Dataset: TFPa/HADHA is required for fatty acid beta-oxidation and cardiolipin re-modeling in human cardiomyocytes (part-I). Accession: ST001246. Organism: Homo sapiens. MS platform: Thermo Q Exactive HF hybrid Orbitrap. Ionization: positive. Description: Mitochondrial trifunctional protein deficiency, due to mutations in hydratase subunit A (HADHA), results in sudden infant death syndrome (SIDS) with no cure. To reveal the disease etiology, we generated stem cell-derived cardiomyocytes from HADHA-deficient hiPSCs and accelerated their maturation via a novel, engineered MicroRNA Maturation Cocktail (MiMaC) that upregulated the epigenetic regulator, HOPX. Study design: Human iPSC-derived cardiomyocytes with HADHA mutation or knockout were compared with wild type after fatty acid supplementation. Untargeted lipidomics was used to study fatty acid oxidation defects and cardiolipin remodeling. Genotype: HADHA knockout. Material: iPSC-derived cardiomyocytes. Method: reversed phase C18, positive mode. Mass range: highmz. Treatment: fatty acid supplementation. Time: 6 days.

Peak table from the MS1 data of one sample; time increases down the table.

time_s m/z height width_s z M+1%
624 1741.5079 2.2e5 4 1 24
624 1737.7684 8.8e4 3 - -
624 1808.5778 7.4e4 5 - -
624 1762.7237 6.9e4 3 - -
624 1878.4250 6.4e4 3 1 160
624 1831.5064 5.7e4 4 1 64
624 1912.3684 5.3e4 5 - -
624 1762.7853 5.2e4 4 1 129
624 1820.4658 2.2e5 3 1 132
624 1754.4719 9.6e4 5 - -
624 1737.6291 8.7e4 2 - -
624 1780.4830 8.6e4 5 - -
624 1805.4907 1.0e5 6 1 64
624 1778.4777 1.0e5 6 - -
624 1838.5392 2.6e5 6 - -
624 1846.4836 8.7e4 5 1 151
624 1834.5880 5.5e4 3 - -
624 1830.5024 5.3e4 4 - -
624 1940.3785 4.2e4 3 - -
625 1616.4320 4.0e4 4 1 103
626 1839.5430 3.0e5 5 - -
626 1964.4002 4.1e4 5 1 92
626 1904.4364 4.0e4 5 1 149
626 1864.5569 1.6e5 5 1 118
627 1642.4497 6.3e4 4 1 138
627 1744.4998 5.5e4 4 1 101
627 1770.5183 5.5e4 6 - -
627 1270.0178 4.2e4 7 - -
627 1872.5006 3.8e4 4 - -
627 1809.5846 1.6e5 6 1 118
627 1668.4655 6.2e4 4 1 110
627 1296.0343 5.4e4 8 1 92
627 1796.5345 4.8e4 2 1 119
627 1771.5190 6.8e4 5 - -
627 1873.5006 5.0e4 6 1 91
629 1698.4797 9.0e4 3 - -
629 1435.0454 7.3e4 8 - -
629 1700.4852 6.0e4 6 - -
629 1452.0756 4.7e4 8 1 50
629 1672.4652 3.7e4 4 1 104
629 1408.0223 3.6e4 5 1 74
630 1699.4817 9.8e4 6 - -
630 1434.0411 6.9e4 9 - -
631 1724.4950 1.4e5 6 1 112
631 1750.5104 1.6e5 6 1 129
631 1425.3910 1.2e5 4 1 101
631 1424.3899 8.0e4 4 - -
631 1451.0664 6.8e4 8 - -
631 1890.5739 6.2e4 9 1 139
633 1836.6054 1.6e5 5 - -
633 1776.5262 1.5e5 6 1 125
633 1460.0570 8.9e4 5 1 82
633 1478.0902 5.9e4 6 1 47
633 1483.0433 4.5e4 8 - -
633 1812.5863 4.0e4 1 - -
633 1892.5876 1.7e5 9 - -
633 1804.5494 8.1e4 5 - -
633 1695.4863 5.6e4 10 1 62
634 1894.5952 1.5e5 8 - -
634 1835.6029 1.2e5 5 - -
634 1837.6087 1.2e5 5 1 35
634 1758.5592 1.0e5 4 1 66
634 1802.5424 9.5e4 6 1 118
634 1870.5855 8.7e4 5 - -
634 1720.4997 8.5e4 7 - -
634 1477.0823 8.1e4 6 - -
634 1746.5161 7.8e4 9 - -
634 1861.6178 7.0e4 5 1 138
634 1748.5220 5.6e4 9 - -
634 1786.5869 5.5e4 4 1 25
634 1694.4825 4.6e4 10 - -
634 1899.5188 4.3e4 5 - -
634 1774.5385 3.6e4 9 - -
637 1323.0540 4.4e4 12 - -
638 1893.5909 2.1e5 8 - -
638 1895.5990 6.7e4 8 1 36
638 1918.6038 4.8e4 6 1 110
639 1796.5311 6.9e4 3 1 119
639 1771.5186 5.7e4 4 - -
639 1822.5504 4.7e4 3 1 140
639 1322.0532 4.4e4 11 - -
639 1799.5506 4.0e4 3 - -
639 1798.5415 6.7e4 3 - -
639 1772.5317 7.4e4 8 1 82
639 1770.5210 5.2e4 4 - -
640 1747.5189 8.5e4 9 - -
640 1838.6120 5.5e4 9 - -
640 1828.5579 4.5e4 9 1 107
640 1220.0027 5.8e4 2 1 83
640 1707.5383 1.4e5 2 1 139
640 1721.5022 1.3e5 2 1 66
640 1695.4877 1.1e5 3 1 97
640 1726.5051 6.8e4 3 1 124
640 1246.0153 6.7e4 2 1 80
641 1752.5209 7.5e4 3 1 122
641 1822.4732 6.8e4 2 1 118
642 1667.4906 1.2e5 3 - -
642 1679.4552 8.8e4 3 1 60
642 1720.4240 7.0e4 1 1 90
642 1635.5181 6.0e4 3 - -
642 1482.3253 5.9e4 5 - -
642 1663.7327 5.2e4 2 - -
642 1830.4149 4.2e4 2 - -
642 1785.5848 3.4e5 3 1 142
642 1772.4563 2.6e5 4 1 119
642 1704.4654 1.3e5 4 1 130
642 1779.5337 9.0e4 3 - -
642 1678.4461 8.6e4 3 - -
642 1849.4946 6.3e4 3 - -
642 1831.4206 6.0e4 4 1 120
642 1805.5487 4.2e4 6 - -
642 1699.5179 3.7e4 2 - -
642 1801.4823 1.9e5 5 - -
642 1746.4358 1.8e5 3 1 120
642 1689.6964 1.7e5 4 - -
643 1719.5223 3.9e5 5 - -
643 1715.7737 1.5e5 5 - -
643 1812.6051 1.5e5 5 - -
643 1506.3387 1.3e5 6 1 97
643 1688.7504 1.0e5 4 1 117
643 1684.7964 1.0e5 2 - -
643 1480.3264 9.0e4 5 1 115
643 1685.6655 4.9e4 2 - -
643 1730.4818 1.6e5 6 1 120
643 1707.4598 5.5e4 1 - -
643 1715.8546 6.5e4 4 - -
644 1319.2333 1.9e5 5 1 93
644 1714.7148 1.7e5 5 - -
644 1732.4884 1.5e5 5 - -
644 1714.7688 1.2e5 5 - -
644 1740.7936 1.0e5 5 - -
644 1709.8142 9.8e4 3 1 120
644 1736.8396 8.9e4 5 - -
644 1803.4885 8.5e4 4 - -
644 1742.7999 8.1e4 4 - -
644 1917.3936 3.9e4 3 - -
644 1469.0167 3.9e4 5 - -
644 1295.2201 6.5e4 2 - -
645 1741.7974 1.2e5 3 - -
645 1720.5268 6.1e4 2 - -
645 1733.4891 3.8e4 2 - -
645 1365.4199 4.0e4 3 1 92
645 1856.4260 6.1e4 3 - -
645 1860.4405 4.7e4 4 - -
646 1798.4762 3.0e5 4 1 118
646 1756.4941 1.5e5 6 1 126
646 1293.2152 1.3e5 3 1 106
646 1802.4797 1.3e5 5 - -
646 1532.3539 9.5e4 3 1 135
646 1741.6580 9.2e4 3 - -
646 1808.5178 8.6e4 6 - -
646 1766.8162 7.2e4 2 1 121
646 1831.4185 5.1e4 1 - -
646 1864.6242 4.0e4 1 - -
646 1940.4090 3.6e4 2 1 144
646 1824.4976 2.4e5 3 1 134
646 1500.4090 2.2e5 3 - -
646 1852.5188 1.8e5 4 - -
646 1782.5046 1.6e5 6 1 89
646 1797.5724 1.5e5 4 - -
646 1498.4087 1.3e5 3 - -
646 1503.4065 8.5e4 4 1 69
646 1858.4376 8.1e4 3 - -
646 1885.4542 7.8e4 4 1 86
646 1835.5364 7.7e4 4 1 82
647 1501.4087 1.8e5 3 1 68
647 1499.4103 1.6e5 4 - -
647 1850.5135 1.3e5 3 1 149
647 1853.5171 1.2e5 3 1 58
647 1809.5241 1.1e5 3 1 66
647 1877.5332 9.6e4 4 1 81
647 1882.4497 7.4e4 3 1 112
647 1857.4393 6.7e4 5 - -
647 1859.4351 5.3e4 3 - -
647 1887.4630 4.9e4 3 - -
647 1815.6219 3.0e5 5 - -
647 1909.4762 7.3e4 4 - -
647 1670.4797 6.7e4 4 - -
647 1968.4317 5.1e4 4 - -
647 1942.4189 5.1e4 4 1 83
647 1912.4765 5.0e4 4 1 61
647 1793.8419 4.3e4 1 - -
647 1785.5126 3.7e4 3 - -
647 1558.3697 3.7e4 3 1 117
647 1804.5613 3.9e4 3 - -
647 1813.6152 3.9e5 5 1 128
647 1869.5912 1.2e5 8 - -
647 1910.4758 8.6e4 4 - -
647 1876.5265 5.1e4 4 - -
647 1772.5804 4.8e4 5 1 47
647 1969.4325 4.6e4 4 - -
648 1911.4742 6.8e4 4 - -
648 1908.4717 5.1e4 4 - -
648 1970.4275 3.7e4 3 - -
648 1748.5306 2.6e5 4 1 129
648 1774.5476 2.5e5 4 1 123
648 1722.5138 2.1e5 4 - -
648 1801.5680 1.8e5 4 - -
648 1696.4983 1.5e5 4 1 116
648 1671.4846 7.8e4 7 - -
